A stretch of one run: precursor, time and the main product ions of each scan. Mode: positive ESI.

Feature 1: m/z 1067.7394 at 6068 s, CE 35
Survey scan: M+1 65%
{1050.6169, 999}
{1014.5554, 460}
{751.3820, 361}
{337.7775, 289}
{519.7690, 271}
{555.4801, 229}
{771.9953, 173}

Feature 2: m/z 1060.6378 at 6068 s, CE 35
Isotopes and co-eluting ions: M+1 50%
{816.4816, 999}
{723.5751, 601}
{988.6622, 247}
{1032.6841, 221}
{947.6354, 199}
{1042.7786, 130}
{479.3325, 115}
{610.5154, 90}
{744.5371, 87}
{817.4751, 64}
{962.6956, 53}
{1016.8871, 49}
{972.7476, 42}
{961.7178, 41}
{834.5558, 40}
{989.7173, 39}
{718.6293, 37}
{929.5656, 36}

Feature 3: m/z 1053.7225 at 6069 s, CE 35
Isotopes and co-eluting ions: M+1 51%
{483.4803, 999}
{704.4415, 859}
{942.5155, 748}
{703.2338, 678}
{895.3342, 563}
{1037.5292, 460}
{572.3669, 392}
{684.7032, 377}
{835.2297, 323}
{428.9113, 297}
{924.3153, 276}
{941.1671, 273}
{744.6089, 246}
{484.3021, 209}
{1026.7356, 205}
{595.9880, 165}
{573.5101, 150}
{849.5059, 136}

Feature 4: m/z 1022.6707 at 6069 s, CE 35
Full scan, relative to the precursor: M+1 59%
{686.4634, 999}
{1006.6267, 619}
{685.4491, 567}
{1005.6271, 541}
{687.6016, 455}
{892.6073, 256}
{893.5415, 206}
{864.4865, 189}
{583.4326, 189}
{910.6055, 186}
{911.5059, 172}
{796.6199, 153}
{865.5376, 135}
{795.4629, 131}
{555.3440, 129}
{668.5704, 123}
{441.3991, 118}
{909.8276, 113}

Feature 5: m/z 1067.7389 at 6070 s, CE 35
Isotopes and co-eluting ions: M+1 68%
{427.7895, 999}
{684.5612, 913}
{825.9648, 738}
{686.8510, 631}
{894.4130, 457}
{1049.4332, 448}
{557.7665, 415}
{1023.3372, 314}

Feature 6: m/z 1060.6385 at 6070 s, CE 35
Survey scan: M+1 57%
{816.5873, 999}
{723.4871, 535}
{947.7126, 493}
{479.3164, 160}
{988.7097, 160}
{610.4891, 97}
{1032.8687, 69}
{1042.4036, 64}
{724.4420, 42}
{744.6263, 38}
{945.9453, 37}
{834.9154, 35}
{998.7507, 33}
{963.6691, 32}

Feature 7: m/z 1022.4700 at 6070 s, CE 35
{685.4320, 999}
{1004.5786, 584}
{891.4945, 235}
{909.5205, 225}
{582.3774, 222}
{863.4332, 159}
{667.5179, 137}
{441.3517, 133}
{681.3985, 125}
{554.3889, 112}
{794.4583, 109}
{469.1319, 101}
{778.3340, 85}
{564.1934, 72}
{663.4639, 51}
{536.2049, 48}
{994.6960, 46}
{451.1722, 44}

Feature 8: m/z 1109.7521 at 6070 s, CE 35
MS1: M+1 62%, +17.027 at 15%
{446.2845, 999}
{463.3133, 553}
{460.9899, 375}
{591.5930, 340}

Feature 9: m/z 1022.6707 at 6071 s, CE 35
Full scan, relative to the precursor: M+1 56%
{686.5094, 999}
{1006.6106, 752}
{685.6245, 742}
{687.5101, 624}
{1005.5651, 568}
{892.5265, 328}
{583.4019, 264}
{911.4818, 237}
{910.5186, 212}
{582.3932, 185}
{865.4204, 184}
{795.5249, 176}
{893.6552, 170}
{864.4855, 165}
{682.4290, 149}
{441.2167, 147}
{555.4709, 144}
{554.3652, 133}

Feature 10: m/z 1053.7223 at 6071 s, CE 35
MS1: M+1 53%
{694.4838, 999}
{688.5224, 875}
{1017.6685, 430}
{510.0865, 414}
{1035.1470, 414}
{321.9537, 278}
{766.6986, 263}
{609.0953, 248}
{356.4265, 240}

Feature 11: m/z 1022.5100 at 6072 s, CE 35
{685.4216, 999}
{1004.6069, 558}
{891.4841, 220}
{909.4921, 212}
{863.4692, 163}
{582.4231, 160}
{794.4946, 124}
{554.4762, 119}
{667.4216, 119}
{681.3397, 113}
{469.1941, 83}
{441.3897, 79}
{778.4249, 73}
{564.4379, 71}
{873.5519, 61}
{663.4558, 60}
{536.3335, 54}
{451.1862, 43}

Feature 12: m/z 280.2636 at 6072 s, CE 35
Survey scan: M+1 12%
{263.1718, 999}
{245.2774, 428}
{175.2254, 31}

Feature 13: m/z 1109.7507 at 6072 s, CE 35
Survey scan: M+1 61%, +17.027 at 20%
{405.4475, 999}
{868.3894, 802}
{980.0258, 802}
{1065.7668, 667}

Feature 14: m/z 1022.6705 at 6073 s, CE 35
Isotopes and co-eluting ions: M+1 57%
{686.4498, 999}
{1005.5708, 694}
{685.4073, 574}
{892.5430, 320}
{1006.6488, 278}
{910.5653, 243}
{583.3677, 216}
{687.4326, 189}
{864.5302, 175}
{682.4291, 146}
{555.3497, 131}
{582.3513, 125}
{795.4053, 123}
{893.5062, 115}
{441.2278, 110}
{891.8594, 104}
{911.5564, 103}
{668.4769, 102}

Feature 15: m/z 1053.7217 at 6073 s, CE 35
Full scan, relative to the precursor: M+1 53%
{687.5758, 999}
{799.4717, 907}
{1036.2120, 831}
{989.5359, 626}
{714.3102, 615}
{697.4320, 501}
{1035.5598, 500}
{955.8829, 490}
{1034.8477, 397}
{738.5614, 368}
{547.4927, 330}
{625.4585, 291}
{912.6841, 285}
{1025.3752, 273}

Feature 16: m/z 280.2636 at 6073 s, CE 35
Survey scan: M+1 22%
{263.1862, 999}
{245.2066, 421}
{178.9999, 30}

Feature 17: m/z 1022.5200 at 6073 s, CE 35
{685.4241, 999}
{1004.6353, 576}
{891.4860, 239}
{909.4899, 188}
{582.4301, 145}
{681.3353, 112}
{863.3899, 112}
{794.5035, 101}
{441.2375, 97}
{554.3997, 96}
{667.4712, 86}
{469.1459, 66}
{564.3542, 55}
{663.2919, 53}
{907.6641, 52}
{536.2820, 51}
{873.5159, 51}
{994.5167, 51}

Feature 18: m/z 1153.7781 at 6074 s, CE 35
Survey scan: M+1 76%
{1053.0179, 999}
{1023.5959, 349}

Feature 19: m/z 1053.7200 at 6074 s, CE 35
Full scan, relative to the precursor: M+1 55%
{825.0400, 999}
{1035.5669, 901}
{700.3901, 723}
{1006.3677, 437}
{702.2431, 298}
{817.4497, 175}
{861.6635, 160}

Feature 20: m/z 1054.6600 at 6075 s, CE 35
{703.3992, 999}
{1036.5337, 557}
{941.4998, 212}
{923.4810, 178}
{713.3769, 138}
{826.3629, 123}
{459.1999, 116}
{685.4093, 108}
{614.3162, 104}
{895.4767, 100}
{596.2467, 88}
{572.2526, 87}
{695.4713, 69}
{483.1898, 55}
{810.3275, 53}
{501.0806, 51}
{792.3405, 50}
{905.4846, 47}

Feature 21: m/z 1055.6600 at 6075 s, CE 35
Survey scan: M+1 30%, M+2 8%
{703.3799, 999}
{704.5129, 462}
{1037.6179, 440}
{1036.5564, 410}
{923.4006, 294}
{924.4894, 190}
{572.2971, 157}
{459.2531, 148}
{713.3579, 146}
{685.3608, 136}
{941.7673, 135}
{895.3456, 133}
{614.3171, 124}
{596.3302, 120}
{896.4683, 117}
{941.0077, 102}
{826.4407, 86}
{827.4983, 79}

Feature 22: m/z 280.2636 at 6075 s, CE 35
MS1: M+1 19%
{263.1832, 999}
{245.1924, 475}

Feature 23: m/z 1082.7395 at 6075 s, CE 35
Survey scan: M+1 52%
{1064.6749, 999}
{740.5377, 212}
{1046.8005, 161}
{1023.6891, 120}
{745.4611, 118}
{984.7341, 115}
{500.3282, 78}
{727.6836, 75}
{907.8127, 48}
{800.3552, 43}

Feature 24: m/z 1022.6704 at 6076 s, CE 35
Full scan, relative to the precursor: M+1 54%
{685.4229, 999}
{1004.5745, 555}
{909.5558, 219}
{891.4606, 187}
{863.4707, 161}
{582.2899, 128}
{794.5677, 113}
{667.5191, 108}
{681.4284, 90}
{554.4195, 88}
{441.3278, 83}
{663.3575, 71}
{778.2943, 60}
{469.2132, 59}
{564.3596, 58}
{873.4872, 55}
{986.4849, 53}
{994.6168, 51}

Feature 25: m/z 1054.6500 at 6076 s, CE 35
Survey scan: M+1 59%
{703.3946, 999}
{1036.5464, 525}
{923.4310, 240}
{596.3516, 183}
{826.6055, 146}
{941.6106, 142}
{713.4408, 133}
{685.3074, 126}
{895.3812, 108}
{459.1219, 100}
{939.4904, 87}
{572.2871, 86}
{614.1887, 81}
{711.3903, 64}
{1026.6628, 62}
{810.4285, 60}
{695.2203, 56}
{921.8019, 52}

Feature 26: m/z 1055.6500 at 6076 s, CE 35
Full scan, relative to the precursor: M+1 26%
{703.3629, 999}
{704.4868, 899}
{1037.6594, 600}
{1036.6661, 350}
{924.4775, 258}
{923.3530, 196}
{942.5747, 186}
{459.3344, 148}
{572.2484, 147}
{941.6305, 139}
{896.4050, 135}
{827.4297, 125}
{596.3531, 118}
{826.5264, 101}
{614.3187, 94}
{895.2738, 86}
{483.2164, 86}
{685.2935, 84}

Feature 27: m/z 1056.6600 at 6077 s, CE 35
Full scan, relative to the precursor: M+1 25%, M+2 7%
{704.4000, 999}
{705.4774, 981}
{703.3007, 600}
{1038.7567, 577}
{1037.4778, 439}
{925.4198, 434}
{942.7241, 241}
{943.7318, 202}
{597.3929, 198}
{924.4655, 197}
{460.4718, 195}
{828.4590, 184}
{714.2842, 177}
{616.1575, 165}
{573.5037, 155}
{827.5884, 152}
{1038.1149, 142}
{614.7374, 141}

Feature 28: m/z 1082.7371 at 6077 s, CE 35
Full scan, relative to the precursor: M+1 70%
{1064.6885, 999}
{1023.9054, 284}
{700.6555, 161}
{1022.6959, 121}
{1046.5209, 100}
{740.2821, 89}
{1024.7211, 72}
{899.5620, 62}
{984.8119, 62}
{838.5720, 59}
{745.3238, 57}
{778.0336, 56}
{1002.1959, 49}
{923.8785, 49}
{896.6240, 46}
{1021.7423, 42}
{837.3342, 38}
{879.9481, 36}

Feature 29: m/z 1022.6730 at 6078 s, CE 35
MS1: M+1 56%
{685.5063, 999}
{1004.6687, 562}
{891.5819, 202}
{909.4420, 190}
{863.4366, 131}
{582.3872, 120}
{681.3694, 113}
{794.5553, 106}
{554.3130, 99}
{667.3893, 98}
{441.3012, 94}
{778.3883, 66}
{536.2869, 65}
{469.2139, 53}
{663.2937, 51}
{994.6960, 48}
{564.3152, 45}
{873.3997, 43}

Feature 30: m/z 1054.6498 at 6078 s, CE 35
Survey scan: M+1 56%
{703.5043, 999}
{1036.5958, 469}
{923.4766, 207}
{941.4944, 165}
{895.4701, 155}
{572.2233, 107}
{713.4210, 101}
{685.3737, 100}
{459.2560, 98}
{826.6259, 89}
{1026.7168, 75}
{596.1634, 75}
{614.1819, 72}
{501.2169, 52}
{810.3947, 47}
{695.2725, 44}
{483.1131, 43}
{905.3401, 39}

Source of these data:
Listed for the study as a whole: food metagenome, blank sample
Mass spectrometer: LTQ-FT (Thermo Fisher Scientific)
Sample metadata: food: Natto; organism: food metagenome
Data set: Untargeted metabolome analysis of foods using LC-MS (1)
